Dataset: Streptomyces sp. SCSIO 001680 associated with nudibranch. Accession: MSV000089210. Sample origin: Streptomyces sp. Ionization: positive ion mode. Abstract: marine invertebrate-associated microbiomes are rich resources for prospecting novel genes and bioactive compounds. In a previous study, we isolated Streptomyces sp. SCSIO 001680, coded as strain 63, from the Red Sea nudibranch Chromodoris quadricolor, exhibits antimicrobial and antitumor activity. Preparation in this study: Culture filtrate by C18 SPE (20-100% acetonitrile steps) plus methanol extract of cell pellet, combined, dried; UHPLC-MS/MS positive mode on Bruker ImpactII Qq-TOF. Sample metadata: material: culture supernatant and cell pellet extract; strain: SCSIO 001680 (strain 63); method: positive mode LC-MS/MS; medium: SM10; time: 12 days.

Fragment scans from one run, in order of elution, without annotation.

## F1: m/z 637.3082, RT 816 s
"147.176","237"; "163.069","38"; "189.209","29"; "239.081","94"; "337.041","698"; "393.097","534"; "469.123","93"; "525.182","191"; "581.242","282"; "637.303","999"

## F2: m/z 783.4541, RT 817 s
"109.141","245"; "123.150","272"; "137.123","660"; "139.138","207"; "179.155","282"; "263.192","999"; "331.208","366"; "407.216","238"; "721.448","236"; "783.447","260"

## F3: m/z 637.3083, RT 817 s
"147.176","214"; "163.069","39"; "239.080","113"; "261.023","31"; "337.041","720"; "393.097","560"; "469.123","93"; "525.184","194"; "581.243","241"; "637.303","999"

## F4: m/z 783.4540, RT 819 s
"109.141","244"; "123.150","254"; "137.123","642"; "139.138","235"; "179.155","273"; "263.192","999"; "331.208","373"; "407.215","261"; "721.448","252"; "783.447","249"

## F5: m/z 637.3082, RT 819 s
"147.176","221"; "163.068","39"; "189.209","36"; "239.079","103"; "337.041","715"; "393.098","507"; "525.183","213"; "581.242","260"; "637.302","999"

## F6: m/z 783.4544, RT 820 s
"109.141","236"; "123.149","249"; "137.123","648"; "139.137","210"; "179.154","273"; "263.192","999"; "331.207","366"; "407.215","242"; "721.446","243"; "783.444","248"

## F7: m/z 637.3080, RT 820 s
"147.176","181"; "163.068","35"; "189.210","42"; "239.079","122"; "261.021","27"; "337.041","661"; "393.098","489"; "525.183","194"; "581.241","264"; "637.301","999"

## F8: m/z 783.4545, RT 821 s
"109.141","259"; "123.149","283"; "137.123","694"; "139.138","233"; "179.155","281"; "263.192","999"; "331.208","391"; "407.215","256"; "721.447","248"; "783.447","246"

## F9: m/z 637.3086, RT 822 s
"147.176","207"; "163.069","41"; "189.209","27"; "239.080","106"; "337.041","667"; "393.097","509"; "469.123","81"; "525.183","204"; "581.242","279"; "637.302","999"

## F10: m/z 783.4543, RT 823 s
"109.141","234"; "123.150","261"; "137.123","647"; "139.138","231"; "179.155","265"; "263.193","999"; "331.209","388"; "407.217","267"; "721.449","266"; "783.449","267"

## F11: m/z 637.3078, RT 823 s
"147.176","185"; "163.069","38"; "239.080","105"; "295.132","43"; "337.041","706"; "393.098","525"; "469.124","93"; "525.184","204"; "581.243","305"; "637.304","999"

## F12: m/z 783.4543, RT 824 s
"109.141","243"; "123.150","252"; "137.123","639"; "139.138","214"; "179.155","271"; "263.193","999"; "331.208","368"; "407.217","258"; "721.450","246"; "783.449","237"

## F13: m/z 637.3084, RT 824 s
"147.176","214"; "163.069","40"; "239.080","101"; "337.042","687"; "393.098","485"; "525.185","184"; "581.243","265"; "637.304","999"

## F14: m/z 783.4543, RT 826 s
"109.141","235"; "123.150","249"; "137.123","640"; "139.138","225"; "179.155","275"; "263.192","999"; "331.208","396"; "407.216","272"; "721.448","263"; "783.449","266"

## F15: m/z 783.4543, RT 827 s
"109.141","245"; "123.150","251"; "137.123","657"; "139.138","220"; "179.155","264"; "263.192","999"; "331.208","371"; "407.216","251"; "721.449","270"; "783.448","261"

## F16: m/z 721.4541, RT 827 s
"109.141","426"; "123.150","635"; "137.123","814"; "149.154","368"; "179.155","587"; "263.193","999"; "331.209","848"; "363.232","317"; "625.372","323"; "721.448","368"

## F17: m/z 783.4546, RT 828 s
"109.141","234"; "123.150","252"; "137.123","628"; "179.155","273"; "263.193","999"; "331.208","397"; "407.216","289"; "625.373","217"; "721.449","283"; "783.449","275"

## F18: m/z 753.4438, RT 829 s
"123.150","334"; "137.123","999"; "139.138","240"; "149.155","406"; "153.112","352"; "263.193","527"; "303.217","372"; "595.362","309"; "659.414","438"; "721.413","207"

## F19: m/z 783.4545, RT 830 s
"109.141","223"; "123.150","241"; "137.123","615"; "179.155","243"; "263.193","999"; "331.208","376"; "407.216","264"; "625.373","216"; "721.450","286"; "783.449","276"

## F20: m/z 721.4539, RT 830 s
"99.126","318"; "109.141","449"; "123.150","554"; "137.123","831"; "149.155","417"; "179.155","667"; "263.193","999"; "331.209","862"; "625.373","314"; "721.448","428"

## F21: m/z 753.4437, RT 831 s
"109.141","233"; "123.150","271"; "137.123","999"; "149.154","354"; "153.112","280"; "263.193","370"; "303.218","347"; "595.364","265"; "659.413","418"; "721.412","200"

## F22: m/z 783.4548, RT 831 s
"109.141","228"; "123.150","230"; "137.123","594"; "179.155","237"; "263.192","999"; "331.208","381"; "407.216","281"; "625.373","237"; "721.449","301"; "783.449","284"

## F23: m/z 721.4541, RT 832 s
"109.141","342"; "123.150","507"; "137.123","726"; "149.155","415"; "179.155","563"; "263.193","999"; "331.208","814"; "363.231","289"; "625.371","305"; "721.447","400"

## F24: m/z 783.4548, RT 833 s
"109.141","229"; "123.150","245"; "137.123","588"; "179.155","256"; "263.192","999"; "331.208","383"; "407.215","284"; "625.372","234"; "721.448","304"; "783.448","287"

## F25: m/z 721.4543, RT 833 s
"123.150","525"; "137.123","772"; "149.154","383"; "179.155","563"; "263.192","999"; "331.208","797"; "363.230","348"; "593.345","275"; "625.371","330"; "721.448","374"

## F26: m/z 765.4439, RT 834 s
"123.150","169"; "137.123","522"; "139.138","156"; "149.155","168"; "179.155","196"; "245.186","87"; "263.192","999"; "331.208","198"; "439.239","127"; "765.436","182"

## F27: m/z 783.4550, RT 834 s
"109.141","223"; "123.150","238"; "137.123","581"; "179.156","248"; "263.193","999"; "331.209","385"; "407.217","285"; "625.374","238"; "721.451","317"; "783.451","289"

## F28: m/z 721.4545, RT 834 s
"123.150","483"; "137.123","707"; "149.155","382"; "179.155","541"; "263.193","999"; "331.209","843"; "363.231","319"; "625.372","334"; "657.398","345"; "721.449","402"

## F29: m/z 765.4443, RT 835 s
"123.151","152"; "137.124","611"; "139.138","168"; "149.155","184"; "179.155","243"; "245.187","86"; "263.193","999"; "439.242","127"; "733.416","83"; "765.438","214"

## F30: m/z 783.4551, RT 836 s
"109.141","231"; "123.150","237"; "137.123","596"; "179.156","255"; "263.193","999"; "331.209","390"; "407.217","282"; "625.375","256"; "721.452","331"; "783.452","309"

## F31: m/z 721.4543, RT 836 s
"109.142","322"; "123.150","489"; "137.123","701"; "149.155","303"; "179.155","554"; "263.193","999"; "331.210","773"; "363.232","323"; "593.349","292"; "721.450","351"

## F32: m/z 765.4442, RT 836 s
"123.150","160"; "137.123","540"; "139.139","106"; "149.155","183"; "179.156","176"; "263.194","999"; "331.210","150"; "407.218","91"; "439.241","141"; "765.439","179"

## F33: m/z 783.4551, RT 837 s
"123.150","237"; "137.123","600"; "179.155","252"; "263.193","999"; "331.209","391"; "407.217","288"; "625.374","264"; "657.399","229"; "721.451","328"; "783.450","310"

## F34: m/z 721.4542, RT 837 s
"123.150","545"; "137.123","782"; "139.138","317"; "149.155","387"; "179.155","571"; "263.193","999"; "331.209","869"; "363.232","405"; "657.398","292"; "721.450","388"

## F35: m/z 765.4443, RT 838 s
"123.150","167"; "137.123","500"; "139.138","135"; "149.155","141"; "179.156","209"; "263.193","999"; "331.209","206"; "407.216","100"; "439.241","147"; "765.439","197"

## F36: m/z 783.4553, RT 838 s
"109.141","233"; "123.150","234"; "137.123","590"; "179.155","251"; "263.193","999"; "331.209","388"; "407.216","289"; "625.373","264"; "721.450","338"; "783.450","314"

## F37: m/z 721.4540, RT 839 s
"109.141","336"; "123.150","519"; "137.123","705"; "149.155","354"; "179.155","540"; "263.193","999"; "331.209","856"; "363.231","390"; "593.348","331"; "721.449","402"

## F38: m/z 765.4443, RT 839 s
"123.150","176"; "137.123","557"; "139.138","126"; "149.155","130"; "179.155","179"; "263.193","999"; "331.209","184"; "375.195","114"; "439.243","120"; "765.439","191"

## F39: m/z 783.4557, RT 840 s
"137.123","592"; "179.155","246"; "263.193","999"; "331.208","395"; "407.216","299"; "593.347","237"; "625.373","296"; "657.398","261"; "721.450","378"; "783.450","353"

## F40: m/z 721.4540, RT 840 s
"123.150","476"; "137.123","657"; "149.155","353"; "179.155","482"; "263.193","999"; "331.209","810"; "363.232","356"; "593.348","329"; "625.373","290"; "721.449","316"

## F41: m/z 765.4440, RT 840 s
"123.150","153"; "137.123","511"; "139.138","114"; "149.155","154"; "179.155","155"; "263.193","999"; "331.209","204"; "407.217","98"; "439.241","150"; "765.438","164"

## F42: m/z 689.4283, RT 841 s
"109.141","408"; "123.150","488"; "137.123","535"; "139.138","302"; "149.155","520"; "179.155","822"; "263.193","999"; "331.209","859"; "363.232","244"; "625.372","247"

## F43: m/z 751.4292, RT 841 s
"123.150","115"; "137.123","241"; "139.138","156"; "149.155","158"; "179.155","133"; "263.193","999"; "331.209","221"; "375.193","101"; "407.216","206"; "669.362","76"

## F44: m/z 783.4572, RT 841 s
"137.123","559"; "179.155","233"; "263.193","999"; "331.209","397"; "407.217","292"; "593.348","252"; "625.373","309"; "657.399","269"; "721.451","400"; "783.451","368"

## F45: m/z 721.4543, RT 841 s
"123.150","533"; "137.123","814"; "149.155","359"; "179.155","592"; "263.193","999"; "331.209","876"; "363.231","371"; "593.348","322"; "625.374","310"; "721.449","363"

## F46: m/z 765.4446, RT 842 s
"123.150","181"; "137.123","556"; "139.138","156"; "149.155","189"; "179.155","213"; "263.193","999"; "331.209","251"; "375.194","105"; "439.241","120"; "765.439","187"

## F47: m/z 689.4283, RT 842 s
"109.141","400"; "123.150","466"; "135.145","248"; "137.123","581"; "139.138","272"; "149.154","599"; "179.155","620"; "263.193","999"; "331.209","844"; "625.373","191"

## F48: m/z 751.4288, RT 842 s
"123.150","126"; "137.123","220"; "139.138","199"; "149.155","177"; "179.156","156"; "183.112","87"; "263.193","999"; "331.209","241"; "375.193","98"; "407.217","174"

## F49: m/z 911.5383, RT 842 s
"123.150","258"; "129.158","616"; "137.123","835"; "139.138","274"; "263.193","999"; "331.209","429"; "391.261","357"; "407.218","290"; "893.526","299"; "911.532","432"

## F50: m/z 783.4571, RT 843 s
"137.123","572"; "179.155","243"; "263.192","999"; "331.208","393"; "407.216","298"; "593.346","255"; "625.372","309"; "657.398","271"; "721.449","413"; "783.449","368"

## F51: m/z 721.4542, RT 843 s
"109.141","332"; "123.150","500"; "137.123","725"; "149.155","349"; "179.155","529"; "263.193","999"; "331.208","825"; "363.231","350"; "625.372","312"; "721.449","353"

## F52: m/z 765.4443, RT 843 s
"123.150","158"; "137.123","489"; "139.138","136"; "149.155","149"; "179.155","191"; "263.193","999"; "331.209","202"; "439.240","126"; "471.265","112"; "765.438","199"

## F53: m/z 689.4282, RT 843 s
"109.141","373"; "123.150","463"; "135.145","250"; "137.123","538"; "139.138","236"; "149.155","410"; "179.155","613"; "263.193","999"; "331.209","984"; "363.232","259"

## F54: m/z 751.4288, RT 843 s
"123.150","128"; "137.123","241"; "139.138","180"; "149.154","175"; "159.172","81"; "179.155","166"; "263.193","999"; "331.209","248"; "407.216","184"; "669.359","66"

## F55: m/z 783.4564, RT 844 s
"137.123","561"; "179.155","236"; "263.192","999"; "331.208","387"; "407.216","292"; "593.346","245"; "625.372","305"; "657.397","268"; "721.449","413"; "783.449","363"

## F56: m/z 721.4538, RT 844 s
"109.141","334"; "123.150","471"; "137.123","704"; "149.155","346"; "179.155","513"; "263.193","999"; "331.208","858"; "363.231","370"; "593.347","323"; "721.448","350"

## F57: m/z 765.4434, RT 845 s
"123.150","174"; "137.123","569"; "139.138","135"; "149.155","155"; "179.155","203"; "263.193","999"; "331.209","213"; "407.216","116"; "439.239","136"; "765.437","194"

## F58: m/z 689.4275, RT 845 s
"109.141","302"; "123.150","403"; "137.123","551"; "139.138","266"; "149.155","414"; "179.155","587"; "263.193","999"; "331.209","915"; "363.231","253"; "625.372","236"

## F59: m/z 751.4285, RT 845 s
"123.149","159"; "137.123","271"; "139.138","185"; "149.154","165"; "179.156","157"; "263.193","999"; "331.208","271"; "375.193","119"; "407.218","220"; "593.349","56"

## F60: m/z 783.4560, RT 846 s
"137.123","570"; "179.155","238"; "263.192","999"; "331.208","391"; "407.216","293"; "593.347","249"; "625.372","301"; "657.398","267"; "721.449","402"; "783.449","362"

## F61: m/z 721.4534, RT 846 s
"109.141","316"; "123.150","486"; "137.123","713"; "149.154","350"; "179.155","546"; "263.192","999"; "331.208","868"; "363.231","341"; "593.347","321"; "721.448","342"

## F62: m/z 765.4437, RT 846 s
"123.150","177"; "137.123","549"; "139.138","150"; "149.155","162"; "179.155","162"; "263.192","999"; "331.209","212"; "439.240","128"; "471.263","119"; "765.438","187"

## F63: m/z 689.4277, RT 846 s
"109.141","343"; "123.150","418"; "137.123","545"; "139.137","234"; "149.154","540"; "179.155","540"; "263.193","999"; "331.208","876"; "363.231","220"; "625.371","193"

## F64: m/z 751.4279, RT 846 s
"123.150","141"; "137.123","225"; "139.138","172"; "149.154","164"; "179.156","171"; "263.192","999"; "331.209","275"; "407.217","235"; "593.346","65"; "669.363","68"

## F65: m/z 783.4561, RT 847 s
"137.123","575"; "179.155","237"; "263.192","999"; "331.208","396"; "407.216","292"; "593.346","241"; "625.372","290"; "657.397","259"; "721.449","389"; "783.448","354"

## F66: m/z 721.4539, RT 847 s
"109.141","347"; "123.150","503"; "137.123","710"; "149.155","344"; "179.155","573"; "263.192","999"; "331.208","839"; "363.231","371"; "625.371","305"; "721.448","367"

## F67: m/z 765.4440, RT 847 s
"123.150","164"; "137.123","530"; "139.138","163"; "149.155","164"; "179.155","192"; "263.193","999"; "331.209","225"; "407.215","116"; "439.240","142"; "765.436","227"

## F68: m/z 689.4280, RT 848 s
"109.141","398"; "123.150","419"; "137.123","563"; "139.138","259"; "149.154","453"; "179.155","669"; "263.193","999"; "331.207","941"; "363.230","254"; "625.372","234"

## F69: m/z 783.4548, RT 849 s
"109.141","230"; "123.150","233"; "137.123","579"; "179.155","247"; "263.192","999"; "331.208","386"; "407.216","284"; "625.372","255"; "721.449","323"; "783.449","301"

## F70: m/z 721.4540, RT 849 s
"123.150","559"; "137.123","786"; "149.154","356"; "179.155","548"; "263.192","999"; "331.208","828"; "363.231","368"; "593.349","322"; "657.397","307"; "721.448","386"

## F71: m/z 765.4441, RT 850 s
"123.150","147"; "135.144","101"; "137.123","544"; "139.138","108"; "149.155","159"; "179.155","193"; "263.192","999"; "331.209","163"; "439.239","153"; "765.439","195"

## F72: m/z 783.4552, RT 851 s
"109.141","230"; "123.150","245"; "137.123","606"; "179.155","269"; "263.193","999"; "331.209","384"; "407.217","272"; "625.374","218"; "721.450","283"; "783.450","266"

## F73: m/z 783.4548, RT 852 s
"109.141","239"; "123.150","256"; "137.123","613"; "139.138","214"; "179.156","263"; "263.193","999"; "331.208","379"; "407.216","257"; "721.449","265"; "783.449","258"

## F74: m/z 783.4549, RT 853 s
"109.141","257"; "123.150","275"; "137.123","656"; "139.138","221"; "179.155","282"; "263.193","999"; "331.208","380"; "407.217","244"; "721.448","272"; "783.448","241"

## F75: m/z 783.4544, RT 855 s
"109.141","257"; "123.150","253"; "137.123","643"; "139.138","214"; "179.155","291"; "263.193","999"; "331.209","376"; "407.218","223"; "721.450","230"; "783.449","249"

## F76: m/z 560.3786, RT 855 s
"119.157","163"; "130.132","258"; "132.146","152"; "134.125","396"; "145.161","136"; "158.116","131"; "162.146","250"; "183.165","65"; "190.131","88"; "560.376","999"

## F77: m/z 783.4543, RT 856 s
"123.150","312"; "137.123","756"; "139.138","251"; "153.112","210"; "179.155","286"; "263.193","999"; "331.209","368"; "407.216","241"; "721.448","245"; "783.449","253"

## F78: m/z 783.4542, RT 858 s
"109.141","283"; "123.150","282"; "137.123","750"; "139.138","248"; "153.111","236"; "179.155","283"; "263.192","999"; "331.208","344"; "721.449","237"; "783.448","257"

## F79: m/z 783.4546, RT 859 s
"109.141","264"; "123.150","259"; "137.123","638"; "139.138","212"; "149.155","237"; "179.155","253"; "263.193","999"; "331.209","322"; "721.449","242"; "783.450","289"

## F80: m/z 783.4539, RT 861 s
"109.141","253"; "123.150","279"; "137.123","696"; "139.137","256"; "149.155","234"; "179.155","291"; "263.193","999"; "331.208","368"; "721.449","284"; "783.446","287"

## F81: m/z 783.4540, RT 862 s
"123.150","259"; "137.123","700"; "139.137","194"; "149.154","201"; "179.154","239"; "263.192","999"; "331.208","312"; "407.216","202"; "721.446","238"; "783.445","281"

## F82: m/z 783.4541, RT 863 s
"109.141","254"; "123.150","282"; "137.123","675"; "139.138","207"; "149.154","219"; "179.156","278"; "263.193","999"; "331.209","313"; "721.449","249"; "783.446","253"

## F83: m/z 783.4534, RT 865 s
"109.141","249"; "123.150","290"; "137.123","678"; "139.138","235"; "179.155","258"; "263.193","999"; "331.208","326"; "407.217","220"; "721.446","263"; "783.448","304"

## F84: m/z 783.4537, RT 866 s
"109.141","226"; "123.150","245"; "137.123","583"; "139.138","250"; "153.112","194"; "179.155","256"; "263.193","999"; "331.209","316"; "721.449","267"; "783.448","277"

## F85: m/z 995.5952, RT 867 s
"123.150","20"; "263.193","126"; "932.590","102"; "995.586","999"

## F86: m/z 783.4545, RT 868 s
"109.141","262"; "123.150","260"; "137.123","714"; "139.138","246"; "179.155","251"; "263.193","999"; "331.209","419"; "407.216","221"; "721.447","306"; "783.449","351"

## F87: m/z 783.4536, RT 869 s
"109.141","245"; "123.150","276"; "137.123","705"; "139.138","260"; "149.155","201"; "179.155","314"; "263.193","999"; "331.208","332"; "721.448","269"; "783.448","276"

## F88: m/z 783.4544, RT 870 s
"109.141","246"; "123.150","277"; "137.123","670"; "139.138","235"; "149.155","215"; "179.155","293"; "263.193","999"; "331.209","330"; "721.450","251"; "783.449","249"

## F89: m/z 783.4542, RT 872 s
"109.141","284"; "123.149","270"; "137.123","718"; "139.138","244"; "149.154","225"; "179.155","289"; "263.192","999"; "331.208","345"; "721.448","252"; "783.447","273"

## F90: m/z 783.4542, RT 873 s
"109.141","255"; "123.150","263"; "137.123","700"; "139.138","244"; "179.155","279"; "263.192","999"; "331.209","335"; "407.216","221"; "721.448","251"; "783.448","256"

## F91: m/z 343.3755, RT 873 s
"69.171","292"; "83.177","620"; "85.191","207"; "97.184","999"; "99.198","78"; "111.192","688"; "125.201","290"; "139.211","144"; "153.220","61"; "167.232","54"

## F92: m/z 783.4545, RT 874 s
"109.141","271"; "123.150","259"; "137.123","663"; "139.138","239"; "179.155","272"; "263.193","999"; "331.209","369"; "407.217","229"; "721.449","245"; "783.448","276"

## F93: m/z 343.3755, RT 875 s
"69.171","306"; "71.185","157"; "83.177","594"; "85.191","239"; "97.184","999"; "111.192","660"; "125.201","309"; "139.211","103"; "153.221","49"

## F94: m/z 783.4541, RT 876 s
"109.141","288"; "123.149","267"; "137.123","702"; "139.137","257"; "179.155","281"; "263.193","999"; "331.208","301"; "407.216","210"; "721.449","304"; "783.447","320"

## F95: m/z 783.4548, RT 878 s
"109.141","271"; "123.149","218"; "137.123","635"; "139.138","236"; "153.112","206"; "179.155","257"; "263.192","999"; "331.209","311"; "721.451","326"; "783.448","329"

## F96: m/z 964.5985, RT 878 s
"129.158","208"; "137.123","178"; "179.155","129"; "263.193","999"; "329.194","206"; "331.209","217"; "361.216","282"; "902.580","270"; "907.536","207"; "964.611","862"

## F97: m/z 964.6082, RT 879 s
"129.158","180"; "137.123","137"; "179.155","140"; "263.193","999"; "329.194","194"; "331.209","186"; "361.216","303"; "902.582","239"; "907.535","150"; "964.612","821"

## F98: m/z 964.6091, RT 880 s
"129.158","193"; "137.123","222"; "179.155","135"; "263.193","999"; "329.194","197"; "331.209","232"; "361.216","244"; "902.577","249"; "907.533","202"; "964.604","862"

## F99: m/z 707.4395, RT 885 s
"127.143","294"; "155.126","380"; "179.155","739"; "207.142","259"; "263.192","999"; "331.209","287"; "349.217","272"; "381.240","587"; "643.382","281"; "707.431","451"

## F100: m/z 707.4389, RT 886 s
"127.143","290"; "155.126","438"; "179.155","737"; "263.193","999"; "331.208","268"; "349.216","265"; "381.240","565"; "643.380","269"; "675.407","255"; "707.433","434"

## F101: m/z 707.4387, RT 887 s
"127.143","317"; "155.127","470"; "179.155","779"; "263.193","999"; "331.209","271"; "349.218","246"; "381.240","548"; "643.383","276"; "675.407","240"; "707.433","365"

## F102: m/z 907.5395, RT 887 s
"904.586","11"; "907.534","999"

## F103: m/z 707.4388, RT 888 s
"127.143","391"; "149.154","249"; "155.127","430"; "179.155","944"; "263.193","999"; "331.209","295"; "381.240","584"; "643.382","294"; "675.408","292"; "707.432","394"

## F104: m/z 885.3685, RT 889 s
"119.157","999"; "377.068","118"; "455.109","66"; "495.139","72"; "571.167","59"; "649.211","106"; "689.242","121"; "767.286","70"; "807.318","70"; "885.363","941"

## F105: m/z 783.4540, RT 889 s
"109.141","283"; "123.150","284"; "137.123","616"; "139.138","238"; "179.155","310"; "263.193","999"; "331.208","300"; "407.217","211"; "721.448","295"; "783.447","297"

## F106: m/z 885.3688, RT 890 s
"119.157","996"; "377.068","129"; "455.109","72"; "495.137","64"; "571.167","65"; "649.211","113"; "689.241","146"; "767.286","90"; "807.318","78"; "885.363","999"

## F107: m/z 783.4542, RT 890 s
"123.150","265"; "137.123","663"; "139.138","257"; "149.155","220"; "153.111","203"; "179.155","249"; "263.193","999"; "331.209","344"; "721.448","250"; "783.449","278"

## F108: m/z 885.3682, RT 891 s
"119.157","999"; "120.160","83"; "377.069","126"; "455.110","63"; "495.140","63"; "571.167","55"; "649.212","85"; "689.241","102"; "767.287","59"; "885.364","664"

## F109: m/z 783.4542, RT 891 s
"123.150","255"; "137.123","653"; "139.138","296"; "149.155","242"; "153.112","193"; "179.155","277"; "263.193","999"; "331.208","376"; "721.450","309"; "783.446","320"

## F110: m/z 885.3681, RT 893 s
"119.157","999"; "377.069","120"; "455.109","55"; "649.212","71"; "689.242","93"; "767.286","57"; "807.319","64"; "885.364","923"

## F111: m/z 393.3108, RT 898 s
"113.207","54"; "149.082","999"; "167.086","140"; "393.308","468"

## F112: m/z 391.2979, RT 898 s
"149.082","999"; "167.086","132"

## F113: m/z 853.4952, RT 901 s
"127.143","222"; "129.158","730"; "179.155","302"; "193.166","346"; "263.193","670"; "281.200","235"; "319.210","999"; "363.194","288"; "391.259","303"; "853.489","367"

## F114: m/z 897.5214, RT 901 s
"123.150","555"; "129.157","794"; "137.123","942"; "139.138","487"; "179.155","714"; "263.192","999"; "331.208","903"; "363.231","468"; "391.259","445"; "407.216","725"

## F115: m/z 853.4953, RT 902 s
"129.157","491"; "179.155","291"; "193.166","382"; "263.193","634"; "281.201","226"; "301.202","223"; "319.210","999"; "363.194","241"; "391.259","272"; "853.487","363"

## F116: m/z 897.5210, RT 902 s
"123.150","489"; "129.157","668"; "137.123","999"; "139.137","481"; "179.155","649"; "263.192","982"; "331.208","953"; "363.229","487"; "407.215","799"; "897.514","468"

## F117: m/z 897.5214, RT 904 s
"123.150","498"; "129.157","681"; "137.123","899"; "139.137","499"; "179.155","689"; "263.192","999"; "331.208","943"; "363.230","530"; "375.193","481"; "407.216","845"

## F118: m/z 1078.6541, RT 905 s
"129.158","161"; "137.123","107"; "179.155","128"; "263.192","999"; "331.208","682"; "363.231","164"; "1016.644","285"; "1021.600","659"; "1039.610","108"; "1078.644","977"
